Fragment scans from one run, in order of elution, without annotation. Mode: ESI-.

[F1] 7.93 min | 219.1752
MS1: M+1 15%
219.1756 / 100
134.0399 / 1
133.0652 / 1
107.8811 / 1
93.0401 / 1
87.9930 / 1
81.0044 / 1
80.9986 / 1
80.9614 / 1
80.9483 / 1
77.9437 / 1

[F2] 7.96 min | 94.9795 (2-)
94.9796 / 42
76.9690 / 100

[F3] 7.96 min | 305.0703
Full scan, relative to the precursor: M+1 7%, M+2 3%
305.0706 / 100
225.1133 / 17
96.9591 / 52
79.9563 / 3
59.0128 / 8

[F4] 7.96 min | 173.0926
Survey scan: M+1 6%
173.0937 / 100
159.0584 / 1
155.0340 / 2
129.1024 / 51
116.0708 / 47
73.0398 / 9

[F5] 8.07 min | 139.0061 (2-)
139.0064 / 100
136.9907 / 1
95.0604 / 2
80.9642 / 10
79.9564 / 52

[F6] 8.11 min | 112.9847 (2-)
112.9842 / 4
85.0286 / 11
68.9947 / 100

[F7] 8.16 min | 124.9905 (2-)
124.9906 / 100
122.9748 / 2
106.9799 / 9
94.9799 / 31
79.9564 / 59

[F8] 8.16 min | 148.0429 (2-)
148.0431 / 100
133.9942 / 8
121.7784 / 9
100.0394 / 42
96.6745 / 8
92.1228 / 9
87.8913 / 7
87.8854 / 8
87.7953 / 11
86.3593 / 9
83.9334 / 7
83.8545 / 9
83.8379 / 8
83.8137 / 7
80.2946 / 8
80.1636 / 8
76.7945 / 8
76.7890 / 10
76.7160 / 11
73.4300 / 7
70.4596 / 7
70.4100 / 8
65.0002 / 7
58.9331 / 12
55.6717 / 6
54.1234 / 9

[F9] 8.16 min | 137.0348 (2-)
137.0347 / 19
93.0449 / 100
66.0336 / 4

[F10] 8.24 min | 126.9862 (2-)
126.9862 / 100
124.9708 / 2
108.9837 / 1
108.9758 / 8
96.9837 / 4
96.9758 / 29
94.9798 / 2
81.9604 / 9
81.9522 / 50
79.9563 / 3

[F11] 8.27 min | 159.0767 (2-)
159.0770 / 100
156.1655 / 1
115.0867 / 25
98.0600 / 4
88.0394 / 39
87.0555 / 5
77.2060 / 1
72.0443 / 1
70.0289 / 1

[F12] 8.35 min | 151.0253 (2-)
151.0256 / 100
136.0154 / 1
126.0293 / 1
123.0299 / 1
109.0034 / 6
108.0194 / 11
83.0241 / 6
65.0131 / 1

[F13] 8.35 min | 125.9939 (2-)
125.9942 / 100
123.9775 / 1
107.9837 / 7
96.2203 / 1
95.9830 / 10
95.9769 / 6
94.9798 / 15
80.9558 / 16
79.9563 / 52
77.9414 / 1

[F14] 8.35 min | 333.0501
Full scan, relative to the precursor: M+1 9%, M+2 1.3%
124.9906 / 100
106.9792 / 2
94.9799 / 9
79.9563 / 19

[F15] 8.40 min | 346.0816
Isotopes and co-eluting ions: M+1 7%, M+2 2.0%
124.9906 / 100
106.9800 / 3
94.9799 / 10
79.9563 / 21

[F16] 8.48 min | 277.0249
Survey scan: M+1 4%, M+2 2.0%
124.9906 / 100
106.9799 / 2
94.9798 / 9
79.9563 / 18

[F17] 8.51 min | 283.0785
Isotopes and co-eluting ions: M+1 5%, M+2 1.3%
61.9873 / 100

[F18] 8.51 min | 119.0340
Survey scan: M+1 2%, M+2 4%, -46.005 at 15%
119.0339 / 8
107.8774 / 6
101.1143 / 5
91.9417 / 8
71.0123 / 7
59.0128 / 100

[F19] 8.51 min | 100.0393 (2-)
107.8801 / 36
100.0390 / 100
83.7329 / 28
72.3633 / 25
72.0078 / 36
55.8071 / 21
54.1273 / 26
51.4446 / 27

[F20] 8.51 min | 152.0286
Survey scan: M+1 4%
152.0296 / 100
127.0331 / 1
109.0225 / 19
109.0160 / 4
108.0195 / 7

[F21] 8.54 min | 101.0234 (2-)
96.2226 / 16
89.8330 / 13
87.7836 / 13
84.0678 / 15
83.0125 / 21
80.2085 / 14
80.1232 / 12
76.8650 / 12
76.8131 / 13
76.7617 / 14
76.7415 / 15
73.0283 / 13
61.8265 / 12
60.9918 / 27
58.9332 / 17
56.9946 / 100
55.5351 / 12
55.0178 / 93
50.6945 / 11

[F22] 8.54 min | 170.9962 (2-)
170.9964 / 100
127.0757 / 18
127.0509 / 1
96.9591 / 59
79.9560 / 2
59.0127 / 4

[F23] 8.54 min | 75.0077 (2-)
93.0000 / 2
79.8652 / 1
77.9435 / 1
75.0077 / 100
72.9921 / 5
70.6957 / 1
64.4136 / 1
59.9659 / 3
54.1259 / 1

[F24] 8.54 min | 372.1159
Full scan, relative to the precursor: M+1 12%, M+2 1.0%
155.8397 / 2
151.0255 / 100
108.0193 / 10

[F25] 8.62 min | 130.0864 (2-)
130.0866 / 100
107.4929 / 1
88.4240 / 1
86.3615 / 1
84.4486 / 1
80.7357 / 1
77.9423 / 1

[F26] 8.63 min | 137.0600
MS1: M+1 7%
137.0601 / 100
109.0643 / 1
107.8785 / 1
102.1099 / 1
95.0493 / 33
93.0453 / 1
93.0336 / 2
80.0257 / 1
74.0486 / 1
73.9412 / 1
57.0334 / 2

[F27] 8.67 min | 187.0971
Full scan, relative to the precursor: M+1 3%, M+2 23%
187.0972 / 100
125.0964 / 81
97.0645 / 4

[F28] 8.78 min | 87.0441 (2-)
96.8844 / 4
96.6357 / 4
96.5611 / 4
93.6802 / 4
87.0441 / 100
84.1514 / 4
83.9822 / 5
77.9341 / 5
76.9603 / 4
75.2888 / 4
73.8241 / 4
70.6897 / 7
70.6852 / 5
70.6715 / 4
65.1520 / 3
58.9289 / 4

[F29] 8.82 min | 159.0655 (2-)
159.0657 / 100
157.0500 / 15
156.1996 / 1
141.0546 / 1
137.0611 / 1
133.9154 / 1
121.7782 / 1
121.0290 / 1
113.0598 / 13
107.8757 / 1
102.2714 / 1
96.2247 / 1
95.0490 / 2
88.8498 / 1
88.5145 / 1
85.0646 / 1
83.0493 / 10
81.0333 / 1
80.8473 / 1
80.8077 / 1
77.3521 / 1
77.3462 / 1
77.3297 / 1
77.3250 / 1
77.3165 / 1
77.2780 / 1
77.2634 / 1
76.7622 / 1
74.1005 / 1
74.0763 / 1
74.0635 / 1
74.0552 / 1
71.0795 / 1
70.9609 / 1
70.6919 / 1
54.1236 / 1

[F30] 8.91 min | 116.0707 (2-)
134.0285 / 1
134.0165 / 1
116.0708 / 100
97.3071 / 1
86.3159 / 1
84.5653 / 1
84.5394 / 1
84.5328 / 1
84.5243 / 1
84.5131 / 1
84.4956 / 1
80.8250 / 1
80.7836 / 1
77.3962 / 1
77.3719 / 1
77.3663 / 1
77.3491 / 1
77.3431 / 1
77.3214 / 1
77.3165 / 1
77.3106 / 1
77.3010 / 1
74.0529 / 1
58.9285 / 1
54.1204 / 1

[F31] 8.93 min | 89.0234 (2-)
107.8768 / 1
101.6991 / 1
96.2209 / 1
94.6323 / 1
92.2432 / 1
89.0234 / 100
87.0074 / 1
84.0862 / 1
84.0422 / 1
84.0184 / 1
83.9949 / 1
83.8973 / 1
77.8276 / 1
76.9137 / 1
76.6782 / 1
73.6997 / 1
73.5206 / 1
71.0128 / 6
70.6669 / 1
70.6448 / 1
70.5385 / 1
70.5347 / 1
60.0741 / 1
59.0127 / 5
51.5186 / 1

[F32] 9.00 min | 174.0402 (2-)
174.0406 / 38
156.0660 / 3
156.0298 / 4
115.0029 / 3
94.0287 / 3
87.0078 / 100
84.0444 / 4

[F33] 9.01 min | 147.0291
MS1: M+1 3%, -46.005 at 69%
107.8799 / 23
87.8694 / 21
87.8627 / 25
85.0281 / 100
80.0272 / 20
73.0282 / 82

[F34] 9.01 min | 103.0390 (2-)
121.7840 / 13
107.8828 / 16
88.4781 / 12
88.4129 / 13
84.5097 / 15
84.5037 / 15
84.3924 / 16
84.3389 / 16
84.3132 / 15
77.9425 / 17
77.8105 / 17
77.2025 / 13
77.1428 / 20
76.9120 / 14
74.1920 / 13
74.1024 / 15
73.8986 / 14
73.0284 / 100
71.0127 / 23
70.8503 / 15
67.5461 / 14
62.8462 / 11
59.0125 / 18

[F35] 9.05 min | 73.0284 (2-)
88.2008 / 2
84.6484 / 2
80.5919 / 4
77.2033 / 3
77.1446 / 3
77.1254 / 3
77.0736 / 3
75.6426 / 2
73.0285 / 100
71.0128 / 2
70.8525 / 3
70.8484 / 3
70.8358 / 3
70.8317 / 3
70.8278 / 3
70.7862 / 3
70.7084 / 3
70.6951 / 2
62.2723 / 2
54.1245 / 3

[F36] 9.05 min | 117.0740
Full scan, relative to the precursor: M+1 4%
117.0743 / 100
107.8715 / 1
88.0987 / 1
80.0175 / 1
75.0214 / 1
71.0492 / 14
58.9305 / 1

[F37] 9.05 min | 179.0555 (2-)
184.4745 / 1
179.0557 / 100
161.0451 / 25
143.0341 / 4
135.0443 / 20
134.0369 / 1
133.0502 / 1
106.5677 / 1
101.0232 / 1
99.0076 / 3
96.5164 / 1
96.4736 / 1
96.2243 / 1
91.9351 / 1
89.0234 / 20
87.7086 / 1
87.0077 / 6
86.3621 / 1
83.8679 / 1
83.8250 / 2
83.7675 / 2
83.7603 / 1
83.7284 / 1
81.0331 / 1
80.1398 / 1
80.0860 / 1
80.0551 / 1
80.0429 / 1
77.9425 / 1
76.6422 / 1
76.6129 / 1
75.0077 / 29
73.0285 / 11
72.9921 / 2
71.0128 / 6
59.0128 / 9

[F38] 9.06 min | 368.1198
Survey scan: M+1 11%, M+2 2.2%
156.0210 / 2
156.0083 / 2
147.0292 / 78
103.0390 / 100
85.0284 / 44
74.0903 / 2
73.0284 / 89
71.0125 / 8
59.0128 / 18
57.0335 / 2

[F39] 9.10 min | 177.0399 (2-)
177.0401 / 17
129.0186 / 15
103.0024 / 2
87.0078 / 100
85.0281 / 3
71.0125 / 3
59.0128 / 5
57.0332 / 2

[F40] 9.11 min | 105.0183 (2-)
121.9067 / 1
118.4981 / 1
105.0184 / 100
101.2814 / 1
96.2223 / 1
87.6487 / 2
86.3619 / 2
83.8032 / 1
83.7979 / 1
83.7740 / 1
83.7688 / 2
83.7082 / 2
83.7026 / 2
80.0277 / 1
77.9424 / 1
76.6722 / 1
76.6423 / 2
76.5848 / 2
75.0078 / 25
73.3637 / 1
73.3589 / 1
72.9921 / 33
70.3566 / 1
70.3371 / 1
59.9151 / 1
59.0128 / 12

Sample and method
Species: Homo sapiens
Mass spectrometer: Thermo Q Exactive HF hybrid Orbitrap
Preparation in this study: Stool polar metabolite extraction at 10 mg/mL; HILIC (SeQuant ZIC-pHILIC) LC-MS/MS on Thermo Q Exactive HF with data-dependent acquisition.
Study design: Global polar stool metabolomics in children at high risk of peanut allergy, comparing those who developed peanut allergy with those who stayed tolerant. Stool was sampled in infancy and again in mid-childhood from the same children.
Clinical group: peanut allergic
Material: feces
Sample: allergic infant: Allergic 8 yrs; chromatography: HILIC; SeQuant ZIC-pHILIC (150 x 2.1 mm,5um)
Data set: Stool global metabolite levels in peanut allergy (Part 2)
